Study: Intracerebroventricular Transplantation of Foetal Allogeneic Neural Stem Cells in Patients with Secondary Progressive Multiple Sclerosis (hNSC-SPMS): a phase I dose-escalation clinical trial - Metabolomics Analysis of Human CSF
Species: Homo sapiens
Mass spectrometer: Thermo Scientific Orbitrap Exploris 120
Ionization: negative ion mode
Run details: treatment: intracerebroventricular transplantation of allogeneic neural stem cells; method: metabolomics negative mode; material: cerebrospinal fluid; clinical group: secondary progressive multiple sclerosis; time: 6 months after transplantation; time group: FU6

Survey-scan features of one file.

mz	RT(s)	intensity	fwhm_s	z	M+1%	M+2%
89.0244	161	7.0e5	3	-	-	-
659.0273	161	6.4e5	1	1	66	38
521.1372	161	5.9e5	1	1	36	15
358.1039	161	4.3e5	1	-	-	-
785.0537	161	4.0e5	2	1	50	61
146.9660	161	2.9e5	1	-	-	-
128.0353	161	2.4e5	2	-	-	-
537.1496	161	2.3e5	1	-	-	-
594.1773	161	2.3e5	2	-	-	-
749.0776	161	2.2e5	1	1	74	-
121.0295	161	1.9e5	2	-	-	-
103.0037	161	1.7e5	3	-	-	-
241.2174	161	1.6e5	2	-	-	-
256.2364	161	1.6e5	4	-	-	-
94.9251	161	1.6e5	2	-	-	-
248.5817	161	1.6e5	2	-	-	-
240.0772	161	1.5e5	2	-	-	-
354.1049	161	1.5e5	1	-	-	-
217.8540	161	1.5e5	2	-	-	-
179.0350	161	1.4e5	2	-	-	-
383.1568	161	1.3e5	1	-	-	-
392.3172	161	1.3e5	3	-	-	-
505.0514	161	1.3e5	3	-	-	-
187.0976	161	1.2e5	2	-	-	-
132.9544	161	1.2e5	1	-	-	-
309.2047	161	1.2e5	1	-	-	-
136.9912	161	1.1e5	1	-	-	-
613.5599	161	1.1e5	2	-	-	-
527.2535	161	1.1e5	4	-	-	-
121.9440	161	1.0e5	2	-	-	-
147.9465	161	9.2e4	6	-	-	-
551.3626	161	9.0e4	6	-	-	-
701.5392	161	8.4e4	2	-	-	-
391.3060	161	1.1e6	11	-	-	-
374.1169	161	1.0e6	2	1	18	-
227.2017	161	9.5e5	2	1	18	-
281.0702	161	7.1e5	2	-	-	-
315.0930	161	5.8e5	2	-	-	-
283.2643	161	5.3e5	8	-	-	-
375.1140	161	5.1e5	2	-	-	-
221.1214	161	4.9e5	11	-	-	-
127.0013	161	4.6e5	2	-	-	-
275.0544	161	4.1e5	2	-	-	-
88.0040	161	4.0e5	2	-	-	-
317.0370	161	4.0e5	1	-	-	-
593.1768	161	3.6e5	1	-	-	-
130.9573	161	3.4e5	1	-	-	-
94.9807	161	3.4e5	1	-	-	-
143.9915	161	3.3e5	2	-	-	-
103.0401	161	3.2e5	2	-	-	-
119.9470	161	2.8e5	1	-	-	-
163.0401	161	2.7e5	1	-	-	-
161.9136	161	2.6e5	2	-	-	-
129.0557	161	2.6e5	2	-	-	-
149.0608	161	2.5e5	2	-	-	-
365.1639	161	2.3e5	1	-	-	-
365.0882	161	2.0e5	1	-	-	-
101.0244	161	2.0e5	2	-	-	-
410.9954	161	2.0e5	1	-	-	-
92.9280	161	1.9e5	2	-	-	-
391.1255	161	1.9e5	1	-	-	-
172.9579	161	1.8e5	1	-	-	-
418.3441	161	1.7e5	4	-	-	-
156.0013	161	1.7e5	1	-	-	-
408.9977	161	1.7e5	1	-	-	-
669.1205	161	1.6e5	2	-	-	-
147.9589	161	1.5e5	11	-	-	-
143.0714	161	1.5e5	2	-	-	-
408.2690	161	1.5e5	1	-	-	-
277.0514	161	1.4e5	2	-	-	-
281.2487	161	1.3e5	3	-	-	-
171.1391	161	1.3e5	5	-	-	-
156.9124	161	1.3e5	2	-	-	-
201.9575	161	1.2e5	6	-	-	-
114.0197	161	1.2e5	1	-	-	-
419.1517	161	1.2e5	2	-	-	-
159.0664	161	1.2e5	2	-	-	-
449.0976	161	1.2e5	1	-	-	-
187.0612	161	1.1e5	1	-	-	-
173.0456	161	1.1e5	3	-	-	-
257.1759	161	1.1e5	1	-	-	-
285.0832	161	1.1e5	3	-	-	-
201.9061	161	1.1e5	8	-	-	-
361.2781	161	1.1e5	3	-	-	-
429.3334	161	1.1e5	4	-	-	-
89.0421	161	1.1e5	2	-	-	-
365.2467	161	9.4e4	3	-	-	-
283.0672	161	9.0e4	1	-	-	-
520.3934	161	8.4e4	2	-	-	-
291.2001	161	7.3e4	8	-	-	-
731.0666	161	9.1e5	2	1	69	51
165.0194	161	2.3e5	2	-	-	-
557.4973	161	2.0e5	2	-	-	-
428.3381	161	1.3e5	2	-	-	-
585.5286	161	1.3e5	4	-	-	-
221.0669	161	1.1e5	2	-	-	-
806.1080	161	9.5e4	3	-	-	-
160.9373	161	8.9e4	4	-	-	-
539.3261	161	7.9e4	4	-	-	-
93.0206	162	1.5e5	5	-	-	-
535.4028	162	1.5e5	3	-	-	-
549.2896	162	1.3e5	2	-	-	-
535.4129	162	1.1e5	4	-	-	-
134.0472	162	1.1e5	4	-	-	-
159.9425	162	8.7e4	5	-	-	-
211.9878	162	7.5e4	2	-	-	-
612.3858	162	7.3e4	5	-	-	-
367.2618	162	1.1e6	11	-	-	-
857.0931	162	8.6e5	3	1	84	92
431.0871	162	6.4e5	1	1	35	17
463.0590	162	2.9e5	1	-	-	-
587.1067	162	2.3e5	1	-	-	-
293.1793	162	1.4e5	8	-	-	-
507.0309	162	1.4e5	4	-	-	-
277.1843	162	1.2e5	6	-	-	-
886.1115	162	1.1e5	2	-	-	-
84.9512	162	8.5e4	1	-	-	-
372.0648	162	1.1e6	1	1	11	10
300.0257	162	9.7e5	2	1	9	11
373.0628	162	7.7e5	1	1	14	-
389.0765	162	5.8e5	2	1	17	24
431.0327	162	3.8e5	2	1	25	-
392.3094	162	3.1e5	10	-	-	-
524.1117	162	3.1e5	1	-	-	-
167.0201	162	2.0e5	3	-	-	-
359.0474	162	9.0e4	2	-	-	-
611.1511	162	8.0e4	4	-	-	-
654.0880	162	6.9e4	4	-	-	-
597.0810	162	2.2e5	4	-	-	-
884.1119	162	1.7e5	2	-	-	-
609.1537	162	1.7e5	5	-	-	-
655.0681	162	1.2e5	3	-	-	-
256.8464	162	1.1e5	10	-	-	-
634.0581	162	1.1e5	4	-	-	-
669.2985	162	9.3e4	5	-	-	-
597.0989	162	9.2e4	2	-	-	-
826.1116	162	7.9e4	2	-	-	-
521.0829	163	1.1e6	2	-	-	-
717.1051	163	9.3e5	1	1	61	30
789.0352	163	9.1e5	1	1	47	50
520.1035	163	5.7e5	5	-	-	-
523.0792	163	2.8e5	2	-	-	-
649.0891	163	2.5e5	1	1	43	64
581.0492	163	1.8e5	4	-	-	-
753.1029	163	1.3e5	1	-	-	-
653.0872	163	9.9e4	2	-	-	-
584.0785	163	8.9e4	1	-	-	-
112.9880	163	4.3e5	12	-	-	-
135.9451	163	7.0e4	2	-	-	-
672.1490	163	1.0e5	5	-	-	-
157.0870	163	6.8e4	2	-	-	-
646.1308	164	2.4e5	5	-	-	-
875.1605	164	2.3e5	4	-	-	-
900.1818	164	1.7e5	5	1	55	-
167.8367	164	1.2e5	11	-	-	-
171.8320	164	7.0e4	2	-	-	-
65.0145	164	7.2e5	4	-	-	-
463.3277	164	5.5e5	1	1	35	-
323.1896	164	5.3e5	1	-	-	-
701.5943	164	4.2e5	2	1	44	-
635.4744	164	4.1e5	1	1	43	-
351.2307	164	3.8e5	1	-	-	-
439.2834	164	3.0e5	1	1	31	-
647.1277	164	2.6e5	5	1	58	-
299.2592	164	1.7e5	1	-	-	-
285.1603	164	1.3e5	1	-	-	-
353.2276	164	1.2e5	1	-	-	-
657.1019	164	9.8e4	3	-	-	-
779.5707	164	8.8e4	3	-	-	-
519.1036	164	1.1e6	6	-	-	-
309.2048	164	5.3e5	2	1	18	-
785.0537	164	2.9e5	2	1	53	97
521.0999	164	2.9e5	5	1	37	-
303.2329	164	2.1e5	1	-	-	-
661.0249	164	9.8e4	1	-	-	-
160.9373	164	9.7e4	2	-	-	-
169.8338	164	9.3e4	3	-	-	-
317.1066	164	8.1e4	2	-	-	-
426.0707	164	7.1e4	2	-	-	-
896.1836	165	1.2e6	4	1	78	63
835.1880	165	9.8e5	5	-	-	-
523.1334	165	8.5e5	1	1	27	-
149.0096	165	7.6e5	3	-	-	-
951.1246	165	4.0e5	5	1	84	79
645.1303	165	3.3e5	5	-	-	-
837.1862	165	2.2e5	4	-	-	-
520.3936	165	1.1e5	3	-	-	-
720.1495	165	1.0e5	4	-	-	-
876.1586	165	9.6e4	3	-	-	-
579.1245	165	9.4e4	5	-	-	-
817.1567	165	8.9e4	4	-	-	-
893.2086	165	6.9e4	1	-	-	-
811.1417	165	6.7e4	2	-	-	-
136.8632	165	3.7e5	8	-	-	-
686.1156	165	1.3e5	2	1	60	-
685.1150	165	1.1e5	3	-	-	-
739.1026	165	1.0e5	2	-	-	-
571.1114	165	7.8e4	5	-	-	-
725.0869	165	2.4e5	1	1	66	66
797.1260	165	1.3e5	1	-	-	-
798.1266	165	1.1e5	1	-	-	-
150.0091	165	9.4e4	2	-	-	-
255.0877	165	8.6e4	2	-	-	-
89.0421	165	7.9e4	2	-	-	-
372.0648	165	8.4e5	2	-	-	-
373.0628	165	6.3e5	2	1	21	-
93.0207	165	1.4e5	3	-	-	-
613.0758	165	1.1e5	2	1	54	-
387.0972	165	1.1e5	5	-	-	-
662.0739	165	8.1e4	1	-	-	-
633.0576	166	1.2e6	2	1	48	63
166.0441	166	4.6e5	4	-	-	-
298.0463	166	4.6e5	3	-	-	-
315.0579	166	2.3e5	3	-	-	-
599.0603	166	2.2e5	2	1	56	-
660.0764	166	2.2e5	2	-	-	-
564.0887	166	1.6e5	1	-	-	-
243.0534	166	1.3e5	2	-	-	-
316.0792	166	1.1e5	2	-	-	-
893.2314	166	8.8e4	2	-	-	-
610.1543	166	8.8e4	5	-	-	-
584.0785	166	1.4e6	1	1	42	24
597.0811	166	1.4e6	2	1	46	38
522.0827	166	1.3e6	1	-	-	-
567.0883	166	1.2e6	1	1	40	37
523.0792	166	7.1e5	2	1	35	-
561.0530	166	6.4e5	1	1	26	-
603.0861	166	9.8e4	1	-	-	-
225.0620	166	3.2e5	3	-	-	-
435.0454	166	2.9e5	1	-	-	-
493.0692	166	1.9e5	1	-	-	-
819.1368	166	1.2e5	1	-	-	-
194.9059	166	8.7e4	8	-	-	-
577.0840	167	1.1e6	1	-	-	-
377.0212	167	7.2e5	1	-	-	-
595.1019	167	7.1e5	1	1	45	21
302.9850	167	6.9e5	1	-	-	-
126.9050	167	5.9e5	24	-	-	-
655.0504	167	4.4e5	1	-	-	-
451.0577	167	4.3e5	1	-	-	-
242.0560	167	3.7e5	3	-	-	-
529.0669	167	2.7e5	1	-	-	-
242.0599	167	2.6e5	3	-	-	-
315.0819	167	2.1e5	3	-	-	-
882.0834	167	1.8e5	2	-	-	-
891.2309	167	1.3e5	3	-	-	-
878.2159	167	3.9e5	3	1	67	-
656.0497	167	3.4e5	1	-	-	-
451.0401	167	1.4e5	3	-	-	-
445.0842	167	1.4e6	3	1	22	-
603.1409	167	2.6e5	2	-	-	-
833.1896	168	1.4e6	5	1	83	-
543.1190	168	1.3e6	2	1	56	-
683.1724	168	1.2e6	1	1	62	52
449.0436	168	1.0e6	2	1	29	-
551.1483	168	7.7e5	2	-	-	-
579.0524	168	6.0e5	2	-	-	-
136.8917	168	5.5e5	4	-	-	-
449.0977	168	5.2e5	2	-	-	-
549.1318	168	3.7e5	2	-	-	-
565.1640	168	2.8e5	3	-	-	-
550.1275	168	7.3e5	2	1	41	-
583.5121	168	6.3e5	2	-	-	-
905.2282	168	5.3e5	1	-	-	-
335.2206	168	4.8e5	2	-	-	-
836.1875	168	4.5e5	6	-	-	-
661.4902	168	8.4e5	2	-	-	-
216.8538	168	4.7e5	11	-	-	-
582.1178	168	3.2e5	2	-	-	-
317.0370	168	3.2e5	2	-	-	-
125.9000	168	2.5e5	7	-	-	-
525.1399	168	2.1e5	3	-	-	-
727.6100	168	5.3e5	2	-	-	-
371.0512	168	1.7e5	2	-	-	-
734.0955	169	1.4e6	1	1	51	45
711.0717	169	5.8e5	1	-	-	-
372.1195	169	2.6e5	1	-	-	-
588.3418	169	2.2e5	3	-	-	-
372.2756	169	1.1e6	2	1	21	-
617.4823	169	3.0e5	2	1	39	-
599.0604	169	2.7e5	2	-	-	-
701.5947	169	2.7e5	3	-	-	-
611.3837	169	2.6e5	1	-	-	-
557.4791	169	2.0e5	1	-	-	-
417.3222	169	1.7e5	2	-	-	-
469.2834	169	1.6e5	2	-	-	-
255.2330	169	9.7e5	2	-	-	-
429.1950	169	7.7e5	1	-	-	-
239.0772	169	6.3e5	2	-	-	-
339.1999	169	5.1e5	5	-	-	-
473.3848	169	3.3e5	2	-	-	-
449.2577	169	3.2e5	1	-	-	-
333.1382	169	3.1e5	1	-	-	-
677.5497	169	2.7e5	2	-	-	-
613.5412	169	2.7e5	1	-	-	-
923.3991	169	2.4e5	1	1	49	-
465.3073	169	2.0e5	3	-	-	-
534.3542	169	1.8e5	1	-	-	-
817.1581	169	1.8e5	2	-	-	-
305.1975	169	1.3e5	2	-	-	-
653.4589	169	1.3e5	2	-	-	-
877.2154	170	8.0e5	3	1	78	78
283.2644	170	4.4e5	2	-	-	-
732.0668	170	3.4e5	3	-	-	-
248.0799	170	2.6e5	3	-	-	-
892.2319	170	2.4e5	2	-	-	-
512.3615	170	2.1e5	3	-	-	-
953.1228	170	1.6e5	2	-	-	-
535.4029	170	1.6e5	2	-	-	-
594.3754	170	1.5e5	1	-	-	-
809.0429	170	1.5e5	1	-	-	-
149.0608	170	1.4e5	1	-	-	-
659.0270	170	1.3e6	1	1	56	40
785.0535	170	5.7e5	2	1	58	70
80.9168	170	5.6e5	15	-	-	-
609.5105	170	4.0e5	1	-	-	-
733.0644	170	2.6e5	2	1	66	-
166.9937	170	2.6e5	2	-	-	-
749.0772	170	1.9e5	1	-	-	-
450.0434	170	1.2e5	1	-	-	-
279.2329	170	9.5e5	2	-	-	-
639.1279	171	1.4e6	2	1	52	31
126.9647	171	7.4e5	14	-	-	-
367.2617	171	4.5e5	1	-	-	-
65.0145	171	4.0e5	2	-	-	-
136.8631	171	4.0e5	1	-	-	-
391.3060	171	3.5e5	5	-	-	-
613.0758	171	3.2e5	2	-	-	-
858.0932	171	3.2e5	1	-	-	-
221.1214	171	3.1e5	2	-	-	-
366.2683	171	2.9e5	2	-	-	-
571.4945	171	2.2e5	2	-	-	-
611.1331	171	1.4e5	1	-	-	-
677.4486	171	1.2e5	2	-	-	-
821.1166	171	2.5e5	2	1	77	-
537.0777	171	4.2e5	2	-	-	-
441.2632	171	2.2e5	3	-	-	-
155.0017	171	6.6e5	2	-	-	-
136.8917	171	5.8e5	2	-	-	-
595.1021	171	4.7e5	3	-	-	-
136.8631	171	4.5e5	2	-	-	-
74.9900	171	4.1e5	2	-	-	-
859.0915	171	3.7e5	4	-	-	-
112.9880	171	3.6e5	3	-	-	-
453.2710	171	3.5e5	5	-	-	-
99.9258	171	3.1e5	3	-	-	-
365.1640	171	2.8e5	2	-	-	-
431.0327	171	2.5e5	8	-	-	-
115.0037	171	2.3e5	2	-	-	-
317.0723	172	1.4e6	2	-	-	-
241.0391	172	1.3e6	2	-	-	-
567.0884	172	9.9e5	2	1	44	-
447.0641	172	9.5e5	2	-	-	-
571.5128	172	8.7e5	2	-	-	-
299.0987	172	7.8e5	2	-	-	-
375.0423	172	6.2e5	2	-	-	-
93.0013	172	4.7e5	2	-	-	-
285.0651	172	4.6e5	2	-	-	-
584.0787	172	3.8e5	2	-	-	-
359.0840	172	3.5e5	2	-	-	-
578.1401	172	3.4e5	2	-	-	-
857.0931	172	3.3e5	5	-	-	-
337.2054	172	3.1e5	1	-	-	-
236.0964	172	3.0e5	4	-	-	-
535.1349	172	2.2e5	1	-	-	-
74.9908	172	1.4e6	2	-	-	-
227.0219	172	1.0e6	1	-	-	-
275.0543	172	8.5e5	2	-	-	-
323.2203	172	7.6e5	1	-	-	-
300.0261	172	6.6e5	1	-	-	-
407.2655	172	6.5e5	2	-	-	-
301.0233	172	5.4e5	2	-	-	-
715.6104	172	5.4e5	1	-	-	-
277.0514	172	4.9e5	2	-	-	-
159.9393	172	4.7e5	4	-	-	-
597.0811	172	4.4e5	4	-	-	-
225.0078	172	4.0e5	2	-	-	-
173.0252	172	3.8e5	1	-	-	-
561.0544	172	3.7e5	2	-	-	-
88.0040	172	2.9e5	12	-	-	-
663.1043	172	2.5e5	2	-	-	-
703.3406	172	9.4e5	2	1	57	-
511.1151	172	8.5e5	2	-	-	-
803.1061	172	6.6e5	3	1	65	-
593.3736	172	6.5e5	1	-	-	-
119.9470	172	3.9e5	2	-	-	-
932.1299	172	3.5e5	3	1	77	-
444.2448	172	2.9e5	5	-	-	-
116.9725	172	2.7e5	2	-	-	-
103.0037	172	2.3e5	2	-	-	-
161.9136	172	2.3e5	3	-	-	-
671.1536	172	1.0e6	1	1	37	-
611.1327	172	7.0e5	2	1	62	-
551.1476	172	4.4e5	2	-	-	-
125.9002	172	3.2e5	4	-	-	-
423.0741	172	3.1e5	4	-	-	-
528.1050	172	2.6e5	2	-	-	-
216.8538	173	3.8e5	3	-	-	-
365.2646	173	1.3e6	2	-	-	-
930.1319	173	3.5e5	1	1	92	-
